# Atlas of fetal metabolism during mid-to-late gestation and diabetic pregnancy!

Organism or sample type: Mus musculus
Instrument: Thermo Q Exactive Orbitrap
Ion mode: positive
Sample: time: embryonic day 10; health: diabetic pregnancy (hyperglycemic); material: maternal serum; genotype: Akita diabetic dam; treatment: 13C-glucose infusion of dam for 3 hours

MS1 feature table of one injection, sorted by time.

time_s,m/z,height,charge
328,642.150,4.6e4,-
328,170.069,4.2e4,-
328,170.083,3.7e4,-
328,170.149,3.5e4,-
328,639.093,2.7e4,-
328,151.096,2.5e4,-
328,196.080,2.4e4,-
331,396.107,2.5e5,-
331,282.119,2.1e5,-
331,526.160,1.9e5,1
331,529.217,1.1e5,-
331,653.089,6.1e4,-
331,182.102,5.1e4,-
331,525.163,5.1e4,-
331,170.099,4.8e4,-
331,166.107,4.2e4,-
331,604.137,3.6e4,-
331,461.033,3.5e4,-
331,359.183,3.3e4,-
331,455.178,2.9e4,-
331,266.122,2.7e4,-
331,148.116,2.0e4,-
334,175.071,3.5e5,1
334,118.090,2.0e5,-
334,118.121,1.7e5,-
334,422.103,1.5e5,1
334,445.059,1.3e5,-
334,259.053,1.2e5,-
334,292.149,1.1e5,-
334,212.104,9.4e4,-
334,158.044,5.5e4,-
334,656.145,5.2e4,-
334,500.080,4.9e4,-
334,667.085,4.6e4,-
334,552.156,3.9e4,-
334,212.111,3.6e4,-
334,104.043,3.6e4,-
334,421.106,3.5e4,-
334,278.122,3.2e4,-
334,408.107,2.8e4,-
334,217.154,2.8e4,-
334,605.027,2.7e4,-
334,420.123,2.6e4,-
334,238.128,2.4e4,-
334,146.980,2.4e4,-
334,168.065,2.1e4,-
334,188.102,1.8e4,-
334,365.205,1.3e4,-
337,124.087,2.9e5,1
337,356.216,1.7e5,1
337,212.013,1.2e5,-
337,130.159,1.1e5,-
337,171.089,9.5e4,-
337,130.102,7.6e4,-
337,170.067,6.9e4,-
337,170.084,6.8e4,-
337,339.175,5.9e4,-
337,170.086,5.5e4,-
337,130.080,5.3e4,-
337,245.076,5.1e4,-
337,497.200,5.1e4,-
337,238.074,3.4e4,-
337,212.051,3.4e4,-
337,282.153,3.3e4,-
337,130.090,3.1e4,-
337,130.125,3.1e4,-
337,500.295,2.9e4,-
337,188.091,2.8e4,-
337,704.179,2.6e4,-
337,193.133,2.3e4,-
337,104.059,2.2e4,-
337,206.138,2.1e4,-
337,170.106,2.0e4,-
337,401.246,1.8e4,-
340,341.172,3.3e5,1
340,616.174,2.9e5,1
340,118.083,2.4e5,-
340,118.090,2.0e5,-
340,164.073,1.8e5,-
340,733.252,1.7e5,1
340,212.059,1.3e5,-
340,155.010,8.9e4,-
340,272.088,8.7e4,-
340,245.015,8.5e4,-
340,84.081,8.4e4,-
340,327.006,7.7e4,-
340,696.387,5.7e4,-
340,147.047,5.1e4,-
340,404.984,4.0e4,-
340,212.114,3.9e4,-
340,116.143,3.8e4,-
340,187.107,3.7e4,-
340,304.149,3.6e4,-
340,368.216,3.4e4,-
340,127.050,3.4e4,-
340,216.122,3.0e4,-
340,351.174,2.9e4,-
340,191.110,2.7e4,-
340,212.078,2.6e4,-
340,196.063,2.5e4,-
